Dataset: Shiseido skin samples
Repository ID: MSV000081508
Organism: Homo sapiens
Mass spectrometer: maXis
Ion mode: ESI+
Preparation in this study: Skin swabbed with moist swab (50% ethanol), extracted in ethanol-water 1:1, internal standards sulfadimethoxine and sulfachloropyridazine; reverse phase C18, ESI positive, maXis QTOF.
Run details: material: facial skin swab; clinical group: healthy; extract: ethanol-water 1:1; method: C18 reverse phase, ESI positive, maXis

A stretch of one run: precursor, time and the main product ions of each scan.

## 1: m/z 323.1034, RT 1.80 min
m/z 159.076: 4 / m/z 189.046: 9 / m/z 207.054: 5 / m/z 233.066: 11 / m/z 251.081: 17 / m/z 252.079: 6 / m/z 277.097: 100 / m/z 278.099: 17 / m/z 295.104: 16 / m/z 323.106: 15

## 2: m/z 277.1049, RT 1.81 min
m/z 139.078: 11 / m/z 193.016: 10 / m/z 198.913: 12 / m/z 213.914: 9 / m/z 216.940: 11 / m/z 236.957: 11 / m/z 237.066: 13 / m/z 243.915: 15 / m/z 254.064: 12 / m/z 277.106: 100

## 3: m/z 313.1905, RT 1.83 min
m/z 101.062: 17 / m/z 133.084: 14 / m/z 145.083: 14 / m/z 198.977: 12 / m/z 207.122: 32 / m/z 255.059: 13 / m/z 277.905: 15 / m/z 294.913: 16 / m/z 311.247: 21 / m/z 313.186: 100

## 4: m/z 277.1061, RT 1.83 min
m/z 191.081: 41 / m/z 230.073: 50 / m/z 230.929: 77 / m/z 234.954: 86 / m/z 235.087: 36 / m/z 239.935: 50 / m/z 241.934: 36 / m/z 249.104: 42 / m/z 257.984: 45 / m/z 277.107: 100

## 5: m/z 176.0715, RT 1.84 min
m/z 106.993: 11 / m/z 107.856: 9 / m/z 131.977: 20 / m/z 133.981: 18 / m/z 136.079: 19 / m/z 154.057: 27 / m/z 156.052: 16 / m/z 158.002: 13 / m/z 176.069: 100

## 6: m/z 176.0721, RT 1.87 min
m/z 106.997: 7 / m/z 125.001: 13 / m/z 135.052: 4 / m/z 139.114: 6 / m/z 154.056: 27 / m/z 156.978: 5 / m/z 158.006: 30 / m/z 163.032: 5 / m/z 171.026: 6 / m/z 176.072: 100

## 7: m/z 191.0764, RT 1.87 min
m/z 81.034: 18 / m/z 84.961: 24 / m/z 125.979: 23 / m/z 144.000: 16 / m/z 144.133: 19 / m/z 160.052: 15 / m/z 162.011: 29 / m/z 167.952: 16 / m/z 191.077: 100

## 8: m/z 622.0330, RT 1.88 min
m/z 270.918: 21 / m/z 289.942: 14 / m/z 352.951: 13 / m/z 390.351: 14 / m/z 436.832: 11 / m/z 446.822: 11 / m/z 455.999: 14 / m/z 477.976: 13 / m/z 540.005: 29 / m/z 622.027: 100

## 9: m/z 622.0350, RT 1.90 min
m/z 220.979: 8 / m/z 247.935: 9 / m/z 271.935: 7 / m/z 285.961: 9 / m/z 291.937: 11 / m/z 309.951: 7 / m/z 374.887: 9 / m/z 479.000: 9 / m/z 558.022: 11 / m/z 622.031: 100

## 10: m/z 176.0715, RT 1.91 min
m/z 100.990: 2 / m/z 125.004: 4 / m/z 131.976: 2 / m/z 132.041: 3 / m/z 139.021: 2 / m/z 139.055: 3 / m/z 141.053: 3 / m/z 141.131: 2 / m/z 154.057: 19 / m/z 176.071: 100

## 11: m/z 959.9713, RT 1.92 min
m/z 337.100: 17 / m/z 338.145: 17 / m/z 446.087: 17 / m/z 561.933: 20 / m/z 565.990: 14 / m/z 678.989: 14 / m/z 709.895: 15 / m/z 784.283: 16 / m/z 957.982: 12 / m/z 959.962: 100

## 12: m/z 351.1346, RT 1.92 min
m/z 149.063: 12 / m/z 178.057: 13 / m/z 191.067: 10 / m/z 207.061: 14 / m/z 263.074: 12 / m/z 263.100: 12 / m/z 266.847: 14 / m/z 307.103: 16 / m/z 311.898: 13 / m/z 351.140: 100

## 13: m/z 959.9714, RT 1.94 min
m/z 321.927: 17 / m/z 451.484: 25 / m/z 464.022: 26 / m/z 585.341: 20 / m/z 666.711: 23 / m/z 724.283: 24 / m/z 777.004: 18 / m/z 949.455: 21 / m/z 958.013: 37 / m/z 959.959: 100

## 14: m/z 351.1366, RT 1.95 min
m/z 95.084: 12 / m/z 187.029: 11 / m/z 192.939: 13 / m/z 261.921: 12 / m/z 281.888: 14 / m/z 291.897: 12 / m/z 307.110: 26 / m/z 349.187: 11 / m/z 349.292: 10 / m/z 351.133: 100

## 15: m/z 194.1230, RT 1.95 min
m/z 89.060: 97 / m/z 158.972: 100

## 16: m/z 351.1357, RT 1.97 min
m/z 247.133: 16 / m/z 263.086: 18 / m/z 270.094: 16 / m/z 281.101: 16 / m/z 288.861: 12 / m/z 295.194: 16 / m/z 310.836: 18 / m/z 320.894: 14 / m/z 321.223: 15 / m/z 351.140: 100

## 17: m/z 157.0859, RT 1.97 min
m/z 95.085: 17 / m/z 95.100: 11 / m/z 157.083: 100

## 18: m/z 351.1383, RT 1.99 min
m/z 202.107: 5 / m/z 219.051: 6 / m/z 237.058: 5 / m/z 251.079: 4 / m/z 263.085: 15 / m/z 264.137: 5 / m/z 303.197: 4 / m/z 307.116: 8 / m/z 320.385: 5 / m/z 351.136: 100

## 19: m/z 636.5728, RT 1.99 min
m/z 154.055: 5 / m/z 176.072: 100 / m/z 178.065: 10 / m/z 307.099: 5 / m/z 351.134: 12 / m/z 413.127: 4 / m/z 463.158: 5 / m/z 486.813: 10 / m/z 514.057: 9 / m/z 634.544: 10

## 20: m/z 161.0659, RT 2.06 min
m/z 84.957: 2 / m/z 113.038: 2 / m/z 117.038: 2 / m/z 118.999: 2 / m/z 126.044: 7 / m/z 139.052: 17 / m/z 143.996: 2 / m/z 145.019: 3 / m/z 148.060: 6 / m/z 161.064: 100

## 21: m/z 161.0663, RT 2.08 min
m/z 84.959: 5 / m/z 117.036: 6 / m/z 119.001: 4 / m/z 126.047: 7 / m/z 131.975: 3 / m/z 139.053: 17 / m/z 140.054: 2 / m/z 143.996: 3 / m/z 148.055: 6 / m/z 161.066: 100

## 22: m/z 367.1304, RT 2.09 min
m/z 189.048: 5 / m/z 207.054: 4 / m/z 233.069: 13 / m/z 251.080: 11 / m/z 277.098: 20 / m/z 303.119: 2 / m/z 321.123: 100 / m/z 322.130: 9 / m/z 323.127: 4 / m/z 326.366: 2

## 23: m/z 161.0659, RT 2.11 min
m/z 100.990: 3 / m/z 117.039: 3 / m/z 126.044: 3 / m/z 127.046: 3 / m/z 137.010: 3 / m/z 139.051: 22 / m/z 145.014: 3 / m/z 148.057: 9 / m/z 149.055: 3 / m/z 161.065: 100

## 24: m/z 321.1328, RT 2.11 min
m/z 121.063: 2 / m/z 136.070: 1 / m/z 158.116: 1 / m/z 203.033: 2 / m/z 207.053: 3 / m/z 233.077: 2 / m/z 251.080: 2 / m/z 277.093: 3 / m/z 297.127: 2 / m/z 321.132: 100

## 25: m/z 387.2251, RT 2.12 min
m/z 101.058: 26 / m/z 145.084: 26 / m/z 181.105: 17 / m/z 185.898: 16 / m/z 219.129: 17 / m/z 225.132: 22 / m/z 351.132: 56 / m/z 362.871: 17 / m/z 368.878: 20 / m/z 387.221: 100

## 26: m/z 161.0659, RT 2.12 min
m/z 104.032: 1 / m/z 117.038: 2 / m/z 119.003: 1 / m/z 125.989: 1 / m/z 126.044: 4 / m/z 135.052: 1 / m/z 139.052: 11 / m/z 144.000: 1 / m/z 148.056: 2 / m/z 161.065: 100

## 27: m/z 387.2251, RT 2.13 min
m/z 176.094: 20 / m/z 191.077: 20 / m/z 199.103: 25 / m/z 325.193: 23 / m/z 325.279: 24 / m/z 331.221: 21 / m/z 337.892: 24 / m/z 349.906: 23 / m/z 385.680: 20 / m/z 387.223: 100

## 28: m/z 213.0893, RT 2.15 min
m/z 145.055: 11 / m/z 154.058: 12 / m/z 160.058: 50 / m/z 182.067: 8 / m/z 183.063: 11 / m/z 191.075: 13 / m/z 194.948: 8 / m/z 195.099: 6 / m/z 195.123: 6 / m/z 213.087: 100

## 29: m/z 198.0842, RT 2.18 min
m/z 154.056: 11 / m/z 163.024: 2 / m/z 167.062: 2 / m/z 174.971: 1 / m/z 175.029: 1 / m/z 175.062: 2 / m/z 176.071: 23 / m/z 193.039: 2 / m/z 194.986: 1 / m/z 198.084: 100

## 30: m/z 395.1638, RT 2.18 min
m/z 166.968: 10 / m/z 219.053: 13 / m/z 252.941: 9 / m/z 263.078: 14 / m/z 307.123: 9 / m/z 315.389: 9 / m/z 358.367: 15 / m/z 360.803: 11 / m/z 377.152: 11 / m/z 395.164: 100

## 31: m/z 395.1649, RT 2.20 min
m/z 173.008: 6 / m/z 175.028: 8 / m/z 242.024: 7 / m/z 269.926: 6 / m/z 303.113: 8 / m/z 327.174: 6 / m/z 338.893: 7 / m/z 339.395: 7 / m/z 351.139: 11 / m/z 395.163: 100

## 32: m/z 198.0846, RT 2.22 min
m/z 103.027: 2 / m/z 130.163: 2 / m/z 139.051: 4 / m/z 145.050: 4 / m/z 152.059: 3 / m/z 154.057: 12 / m/z 167.064: 5 / m/z 174.966: 2 / m/z 176.070: 25 / m/z 198.083: 100

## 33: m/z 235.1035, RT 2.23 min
m/z 83.084: 5 / m/z 160.064: 6 / m/z 182.076: 6 / m/z 193.140: 6 / m/z 202.105: 7 / m/z 208.057: 6 / m/z 211.054: 6 / m/z 213.088: 20 / m/z 213.139: 7 / m/z 235.104: 100

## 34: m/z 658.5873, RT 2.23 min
m/z 198.085: 100 / m/z 200.079: 29 / m/z 332.861: 11 / m/z 357.223: 11 / m/z 406.144: 11 / m/z 472.900: 16 / m/z 479.809: 15 / m/z 526.993: 12 / m/z 527.111: 11 / m/z 608.802: 10

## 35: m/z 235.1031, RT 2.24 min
m/z 167.069: 5 / m/z 169.063: 4 / m/z 177.994: 3 / m/z 182.070: 23 / m/z 191.076: 4 / m/z 192.083: 5 / m/z 203.950: 6 / m/z 204.079: 5 / m/z 213.086: 11 / m/z 235.102: 100

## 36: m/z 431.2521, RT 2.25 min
m/z 89.060: 13 / m/z 102.064: 8 / m/z 139.079: 14 / m/z 164.095: 8 / m/z 194.943: 9 / m/z 195.126: 8 / m/z 207.119: 9 / m/z 225.132: 10 / m/z 395.161: 20 / m/z 431.250: 100

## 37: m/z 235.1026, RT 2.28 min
m/z 160.057: 19 / m/z 167.064: 6 / m/z 175.038: 4 / m/z 182.069: 14 / m/z 183.086: 5 / m/z 199.930: 4 / m/z 204.088: 8 / m/z 219.066: 4 / m/z 225.999: 4 / m/z 235.101: 100

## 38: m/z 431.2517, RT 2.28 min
m/z 101.062: 8 / m/z 139.048: 5 / m/z 151.094: 9 / m/z 177.111: 6 / m/z 207.123: 7 / m/z 254.074: 6 / m/z 270.065: 6 / m/z 368.834: 7 / m/z 395.159: 26 / m/z 431.251: 100

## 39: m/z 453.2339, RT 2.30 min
m/z 130.163: 3 / m/z 133.086: 2 / m/z 233.067: 4 / m/z 251.082: 3 / m/z 277.098: 4 / m/z 321.117: 3 / m/z 365.146: 17 / m/z 366.152: 3 / m/z 433.862: 3 / m/z 453.232: 100

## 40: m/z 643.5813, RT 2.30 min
m/z 161.066: 13 / m/z 183.077: 100 / m/z 184.079: 5 / m/z 185.078: 5 / m/z 233.070: 3 / m/z 320.175: 2 / m/z 338.901: 2 / m/z 435.821: 2 / m/z 569.923: 2

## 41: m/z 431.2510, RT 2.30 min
m/z 95.051: 11 / m/z 101.059: 19 / m/z 145.084: 10 / m/z 146.091: 11 / m/z 207.121: 11 / m/z 219.124: 13 / m/z 239.083: 12 / m/z 251.146: 17 / m/z 387.223: 13 / m/z 431.250: 100

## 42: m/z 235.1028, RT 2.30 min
m/z 101.058: 10 / m/z 145.053: 29 / m/z 148.070: 10 / m/z 160.056: 35 / m/z 167.068: 32 / m/z 182.072: 30 / m/z 189.043: 7 / m/z 198.933: 10 / m/z 217.100: 9 / m/z 235.101: 100

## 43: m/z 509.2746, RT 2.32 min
m/z 183.079: 100 / m/z 214.120: 19 / m/z 255.093: 22 / m/z 309.878: 24 / m/z 346.175: 47 / m/z 346.675: 37 / m/z 374.854: 25 / m/z 480.925: 24 / m/z 499.083: 28 / m/z 507.511: 43

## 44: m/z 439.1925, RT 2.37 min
m/z 212.139: 10 / m/z 219.053: 7 / m/z 262.061: 11 / m/z 281.980: 10 / m/z 328.855: 8 / m/z 340.900: 8 / m/z 375.872: 7 / m/z 395.158: 7 / m/z 399.357: 9 / m/z 439.192: 100

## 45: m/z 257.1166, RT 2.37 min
m/z 83.027: 3 / m/z 101.059: 3 / m/z 167.063: 4 / m/z 176.071: 5 / m/z 191.080: 6 / m/z 204.085: 11 / m/z 235.100: 22 / m/z 239.152: 6 / m/z 242.140: 3 / m/z 257.116: 100

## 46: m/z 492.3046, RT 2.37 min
m/z 101.058: 15 / m/z 139.051: 9 / m/z 367.056: 8 / m/z 399.348: 9 / m/z 423.220: 34 / m/z 424.220: 13 / m/z 447.455: 8 / m/z 475.275: 100 / m/z 476.278: 44 / m/z 492.300: 19

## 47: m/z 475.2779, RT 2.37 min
m/z 89.060: 10 / m/z 101.062: 13 / m/z 133.085: 10 / m/z 145.085: 33 / m/z 163.097: 11 / m/z 207.125: 15 / m/z 251.152: 14 / m/z 431.249: 10 / m/z 438.489: 10 / m/z 475.275: 100

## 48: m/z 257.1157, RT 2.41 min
m/z 152.056: 6 / m/z 160.058: 10 / m/z 182.006: 4 / m/z 182.071: 25 / m/z 183.076: 5 / m/z 189.078: 13 / m/z 204.081: 32 / m/z 226.098: 8 / m/z 235.102: 13 / m/z 257.113: 100

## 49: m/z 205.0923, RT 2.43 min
m/z 139.051: 3 / m/z 148.057: 1 / m/z 152.056: 1 / m/z 161.065: 12 / m/z 162.066: 1 / m/z 163.027: 1 / m/z 181.037: 1 / m/z 183.078: 27 / m/z 189.043: 3 / m/z 205.091: 100

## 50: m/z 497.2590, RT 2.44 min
m/z 205.090: 3 / m/z 233.070: 3 / m/z 302.334: 4 / m/z 330.358: 3 / m/z 371.224: 5 / m/z 409.169: 14 / m/z 409.222: 4 / m/z 410.167: 4 / m/z 477.431: 3 / m/z 497.254: 100

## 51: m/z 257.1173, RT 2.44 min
m/z 123.115: 20 / m/z 167.061: 12 / m/z 189.080: 21 / m/z 193.138: 13 / m/z 204.080: 11 / m/z 211.091: 11 / m/z 226.094: 12 / m/z 235.105: 16 / m/z 240.241: 12 / m/z 257.116: 100

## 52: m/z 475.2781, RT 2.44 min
m/z 134.091: 14 / m/z 145.085: 21 / m/z 178.124: 14 / m/z 207.129: 13 / m/z 251.151: 19 / m/z 269.163: 22 / m/z 391.993: 13 / m/z 409.181: 14 / m/z 410.176: 27 / m/z 475.273: 100

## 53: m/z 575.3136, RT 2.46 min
m/z 183.076: 4 / m/z 205.092: 100 / m/z 206.096: 6 / m/z 207.089: 6 / m/z 233.070: 3 / m/z 321.134: 3 / m/z 390.205: 12 / m/z 390.714: 4 / m/z 409.177: 2 / m/z 421.198: 2

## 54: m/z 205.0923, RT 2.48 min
m/z 139.050: 2 / m/z 140.058: 1 / m/z 148.053: 1 / m/z 161.066: 14 / m/z 183.079: 13 / m/z 184.083: 2 / m/z 189.043: 2 / m/z 196.084: 1 / m/z 201.036: 1 / m/z 205.091: 100

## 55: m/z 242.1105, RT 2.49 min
m/z 100.993: 2 / m/z 123.117: 2 / m/z 154.056: 3 / m/z 167.064: 3 / m/z 171.029: 2 / m/z 174.071: 2 / m/z 176.070: 2 / m/z 197.153: 2 / m/z 220.096: 15 / m/z 242.111: 100

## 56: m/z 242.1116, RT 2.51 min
m/z 157.981: 15 / m/z 167.064: 26 / m/z 174.079: 12 / m/z 189.046: 13 / m/z 189.078: 13 / m/z 190.053: 13 / m/z 220.099: 38 / m/z 221.072: 20 / m/z 224.124: 12 / m/z 242.109: 100

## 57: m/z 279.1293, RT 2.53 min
m/z 86.096: 10 / m/z 167.066: 11 / m/z 182.067: 6 / m/z 189.043: 5 / m/z 204.088: 16 / m/z 211.089: 7 / m/z 215.055: 4 / m/z 219.054: 5 / m/z 234.093: 4 / m/z 279.128: 100

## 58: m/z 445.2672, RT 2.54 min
m/z 131.073: 8 / m/z 133.090: 17 / m/z 177.117: 9 / m/z 195.128: 8 / m/z 197.031: 8 / m/z 265.140: 12 / m/z 401.231: 12 / m/z 409.254: 10 / m/z 429.058: 9 / m/z 445.270: 100

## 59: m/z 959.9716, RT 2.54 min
m/z 301.140: 10 / m/z 441.796: 11 / m/z 658.005: 9 / m/z 803.803: 9 / m/z 843.726: 9 / m/z 883.964: 12 / m/z 940.414: 10 / m/z 950.997: 9 / m/z 957.984: 19 / m/z 959.979: 100

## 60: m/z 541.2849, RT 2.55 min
m/z 181.051: 3 / m/z 188.985: 3 / m/z 232.961: 3 / m/z 311.033: 3 / m/z 395.487: 10 / m/z 454.922: 3 / m/z 510.006: 3 / m/z 519.010: 3 / m/z 528.009: 3 / m/z 541.283: 100

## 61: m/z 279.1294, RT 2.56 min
m/z 84.046: 23 / m/z 99.076: 16 / m/z 120.079: 32 / m/z 145.059: 23 / m/z 160.055: 25 / m/z 192.039: 20 / m/z 232.120: 17 / m/z 246.074: 23 / m/z 262.909: 21 / m/z 279.129: 100

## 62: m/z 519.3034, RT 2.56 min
m/z 101.059: 35 / m/z 133.087: 51 / m/z 369.232: 43 / m/z 386.473: 30 / m/z 498.501: 66 / m/z 507.482: 30 / m/z 507.516: 39 / m/z 508.013: 37 / m/z 516.504: 30 / m/z 519.300: 100

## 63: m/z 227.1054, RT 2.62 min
m/z 161.060: 13 / m/z 163.069: 16 / m/z 177.963: 11 / m/z 183.073: 10 / m/z 184.975: 10 / m/z 188.087: 9 / m/z 190.099: 14 / m/z 211.035: 8 / m/z 218.910: 9 / m/z 227.105: 100

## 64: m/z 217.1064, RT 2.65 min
m/z 175.975: 8 / m/z 183.062: 5 / m/z 198.953: 7 / m/z 212.959: 10 / m/z 217.105: 100

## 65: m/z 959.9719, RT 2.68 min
m/z 286.141: 50 / m/z 538.549: 49 / m/z 545.935: 43 / m/z 780.672: 39 / m/z 825.795: 39 / m/z 829.144: 40 / m/z 830.294: 63 / m/z 956.439: 47 / m/z 957.990: 100 / m/z 959.958: 99

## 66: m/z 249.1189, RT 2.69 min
m/z 161.066: 3 / m/z 183.078: 4 / m/z 189.043: 3 / m/z 196.089: 2 / m/z 205.091: 7 / m/z 207.056: 3 / m/z 227.105: 21 / m/z 228.107: 1 / m/z 233.070: 5 / m/z 249.118: 100

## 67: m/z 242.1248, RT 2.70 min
m/z 127.126: 100 / m/z 131.027: 56 / m/z 184.977: 59 / m/z 193.062: 80 / m/z 205.016: 86 / m/z 211.004: 93 / m/z 212.926: 87 / m/z 218.093: 83 / m/z 219.079: 68 / m/z 223.997: 57

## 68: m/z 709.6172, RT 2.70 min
m/z 229.176: 6 / m/z 233.070: 9 / m/z 249.116: 100 / m/z 249.157: 8 / m/z 250.123: 15 / m/z 434.008: 5 / m/z 468.951: 5 / m/z 549.510: 6 / m/z 571.281: 7 / m/z 587.324: 6

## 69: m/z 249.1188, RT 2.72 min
m/z 152.056: 2 / m/z 183.080: 5 / m/z 189.043: 4 / m/z 196.090: 2 / m/z 205.093: 11 / m/z 207.054: 4 / m/z 218.097: 2 / m/z 227.105: 12 / m/z 233.070: 7 / m/z 249.118: 100

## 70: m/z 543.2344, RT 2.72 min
m/z 171.035: 19 / m/z 277.095: 21 / m/z 442.505: 21 / m/z 447.539: 20 / m/z 483.451: 21 / m/z 497.232: 76 / m/z 498.223: 48 / m/z 498.502: 32 / m/z 507.495: 100 / m/z 508.004: 43

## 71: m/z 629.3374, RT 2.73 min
m/z 250.122: 4 / m/z 253.975: 4 / m/z 267.135: 4 / m/z 383.387: 4 / m/z 473.451: 5 / m/z 528.936: 4 / m/z 551.027: 4 / m/z 605.785: 4 / m/z 622.487: 4 / m/z 629.336: 100

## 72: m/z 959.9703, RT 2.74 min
m/z 360.922: 12 / m/z 677.205: 12 / m/z 681.819: 11 / m/z 709.455: 10 / m/z 721.952: 10 / m/z 732.794: 11 / m/z 783.837: 11 / m/z 945.333: 15 / m/z 958.000: 12 / m/z 959.969: 100

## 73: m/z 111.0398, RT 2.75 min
m/z 84.067: 33 / m/z 88.025: 42 / m/z 91.027: 47 / m/z 91.057: 15 / m/z 97.028: 100 / m/z 99.011: 54

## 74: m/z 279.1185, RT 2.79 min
m/z 138.036: 28 / m/z 147.040: 32 / m/z 149.041: 32 / m/z 160.048: 26 / m/z 181.062: 30 / m/z 205.015: 48 / m/z 224.901: 49 / m/z 235.083: 28 / m/z 262.012: 27 / m/z 279.121: 100

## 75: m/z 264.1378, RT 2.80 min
m/z 81.070: 77 / m/z 107.070: 69 / m/z 122.842: 15 / m/z 144.084: 94 / m/z 207.058: 100 / m/z 217.096: 57 / m/z 219.042: 63 / m/z 219.083: 95 / m/z 219.150: 60 / m/z 261.126: 56

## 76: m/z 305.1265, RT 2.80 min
m/z 151.095: 21 / m/z 189.044: 26 / m/z 205.008: 17 / m/z 239.135: 20 / m/z 251.083: 37 / m/z 277.095: 47 / m/z 282.123: 100 / m/z 295.108: 23 / m/z 303.031: 18 / m/z 303.154: 30

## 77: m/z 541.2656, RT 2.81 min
m/z 323.242: 7 / m/z 395.482: 9 / m/z 498.493: 8 / m/z 507.500: 18 / m/z 508.013: 7 / m/z 519.010: 9 / m/z 521.798: 8 / m/z 522.286: 8 / m/z 539.263: 48 / m/z 541.264: 100

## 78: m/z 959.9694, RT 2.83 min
m/z 157.084: 14 / m/z 229.919: 12 / m/z 278.978: 12 / m/z 395.484: 10 / m/z 610.932: 10 / m/z 641.299: 13 / m/z 664.756: 10 / m/z 693.948: 10 / m/z 957.970: 20 / m/z 959.962: 100

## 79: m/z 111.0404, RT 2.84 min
m/z 88.023: 100 / m/z 91.031: 48 / m/z 100.039: 52

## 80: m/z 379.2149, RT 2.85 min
m/z 102.088: 80 / m/z 143.094: 95 / m/z 199.144: 82 / m/z 209.046: 68 / m/z 260.122: 100 / m/z 265.179: 83 / m/z 334.879: 98 / m/z 339.902: 82 / m/z 363.161: 76 / m/z 377.251: 82

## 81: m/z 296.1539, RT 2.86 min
m/z 89.058: 5 / m/z 107.054: 3 / m/z 129.051: 3 / m/z 193.069: 4 / m/z 219.082: 3 / m/z 272.133: 4 / m/z 273.134: 2 / m/z 286.151: 3 / m/z 294.147: 12 / m/z 296.152: 100

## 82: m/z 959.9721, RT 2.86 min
m/z 379.770: 20 / m/z 409.943: 16 / m/z 433.479: 26 / m/z 662.662: 22 / m/z 691.844: 21 / m/z 793.611: 20 / m/z 825.279: 16 / m/z 902.004: 17 / m/z 957.993: 17 / m/z 959.964: 100

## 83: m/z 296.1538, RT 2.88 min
m/z 102.089: 2 / m/z 175.052: 2 / m/z 193.066: 3 / m/z 193.138: 3 / m/z 197.090: 2 / m/z 207.059: 2 / m/z 245.151: 2 / m/z 277.091: 2 / m/z 294.147: 11 / m/z 296.152: 100

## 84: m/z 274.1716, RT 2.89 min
m/z 89.061: 65 / m/z 90.062: 21 / m/z 110.037: 15 / m/z 110.978: 18 / m/z 133.085: 100 / m/z 134.094: 15 / m/z 139.133: 22 / m/z 155.099: 21 / m/z 177.112: 44 / m/z 221.139: 17

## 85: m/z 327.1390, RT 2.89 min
m/z 177.117: 18 / m/z 233.074: 21 / m/z 250.117: 20 / m/z 251.079: 18 / m/z 259.088: 17 / m/z 277.100: 38 / m/z 304.138: 100 / m/z 305.126: 24 / m/z 321.124: 28 / m/z 325.269: 28

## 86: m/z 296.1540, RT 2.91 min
m/z 123.121: 47 / m/z 131.111: 55 / m/z 178.034: 93 / m/z 194.911: 67 / m/z 202.114: 70 / m/z 215.021: 79 / m/z 230.928: 100 / m/z 231.942: 59 / m/z 258.027: 83 / m/z 284.179: 50

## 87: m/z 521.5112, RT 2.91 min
m/z 153.105: 21 / m/z 198.126: 21 / m/z 250.911: 20 / m/z 489.825: 21 / m/z 498.393: 27 / m/z 498.488: 35 / m/z 507.496: 100 / m/z 508.129: 25 / m/z 514.792: 28 / m/z 516.516: 21

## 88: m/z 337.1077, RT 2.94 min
m/z 117.091: 13 / m/z 273.083: 12 / m/z 287.016: 13 / m/z 290.914: 13 / m/z 291.897: 14 / m/z 307.162: 14 / m/z 317.220: 14 / m/z 318.164: 14 / m/z 318.668: 16 / m/z 337.106: 100

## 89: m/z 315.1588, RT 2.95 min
m/z 89.060: 8 / m/z 133.087: 7 / m/z 166.089: 3 / m/z 177.115: 5 / m/z 189.044: 4 / m/z 233.070: 6 / m/z 240.113: 3 / m/z 251.080: 3 / m/z 293.144: 10 / m/z 315.158: 100

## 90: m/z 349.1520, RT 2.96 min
m/z 189.050: 9 / m/z 207.056: 27 / m/z 233.070: 19 / m/z 251.079: 15 / m/z 259.086: 9 / m/z 277.099: 28 / m/z 289.921: 7 / m/z 316.661: 6 / m/z 321.129: 7 / m/z 326.146: 100

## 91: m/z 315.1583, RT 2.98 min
m/z 110.071: 9 / m/z 175.071: 11 / m/z 196.084: 10 / m/z 271.128: 11 / m/z 277.097: 9 / m/z 278.104: 10 / m/z 293.150: 12 / m/z 302.058: 10 / m/z 312.932: 11 / m/z 315.157: 100

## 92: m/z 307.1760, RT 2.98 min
m/z 89.059: 92 / m/z 133.081: 59 / m/z 134.087: 70 / m/z 175.061: 100 / m/z 240.892: 56 / m/z 266.936: 78 / m/z 273.092: 53 / m/z 278.932: 87 / m/z 283.083: 92 / m/z 305.250: 63

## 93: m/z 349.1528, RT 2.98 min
m/z 134.086: 43 / m/z 159.098: 43 / m/z 259.083: 64 / m/z 277.056: 49 / m/z 291.934: 61 / m/z 308.911: 100 / m/z 312.193: 47 / m/z 326.146: 68 / m/z 326.657: 57 / m/z 347.246: 42

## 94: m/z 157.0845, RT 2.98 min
m/z 116.975: 10 / m/z 157.086: 100

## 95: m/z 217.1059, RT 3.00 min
m/z 105.031: 2 / m/z 131.002: 2 / m/z 157.042: 5 / m/z 172.885: 20 / m/z 185.086: 5 / m/z 199.997: 4 / m/z 205.049: 4 / m/z 217.105: 100

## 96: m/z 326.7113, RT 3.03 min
m/z 89.060: 74 / m/z 122.061: 8 / m/z 133.087: 100 / m/z 177.113: 39 / m/z 202.103: 13 / m/z 221.143: 23 / m/z 265.165: 13 / m/z 283.171: 13 / m/z 311.193: 9 / m/z 318.205: 19

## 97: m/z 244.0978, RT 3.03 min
m/z 109.062: 9 / m/z 137.086: 15 / m/z 162.011: 9 / m/z 171.046: 20 / m/z 175.097: 8 / m/z 191.115: 10 / m/z 198.060: 17 / m/z 227.086: 13 / m/z 227.110: 8 / m/z 244.097: 100

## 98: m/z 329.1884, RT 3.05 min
m/z 89.059: 72 / m/z 133.086: 100 / m/z 202.060: 50 / m/z 202.104: 65 / m/z 264.889: 43 / m/z 276.906: 48 / m/z 305.929: 50 / m/z 312.925: 51 / m/z 318.943: 81 / m/z 319.694: 47

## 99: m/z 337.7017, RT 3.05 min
m/z 133.121: 62 / m/z 166.090: 86 / m/z 227.096: 79 / m/z 231.088: 74 / m/z 254.148: 64 / m/z 293.356: 56 / m/z 308.147: 62 / m/z 308.928: 75 / m/z 315.156: 100 / m/z 327.879: 64

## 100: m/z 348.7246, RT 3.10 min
m/z 89.061: 58 / m/z 90.064: 11 / m/z 133.087: 100 / m/z 166.089: 13 / m/z 177.113: 55 / m/z 188.101: 17 / m/z 199.126: 19 / m/z 221.138: 24 / m/z 283.179: 15 / m/z 340.205: 13
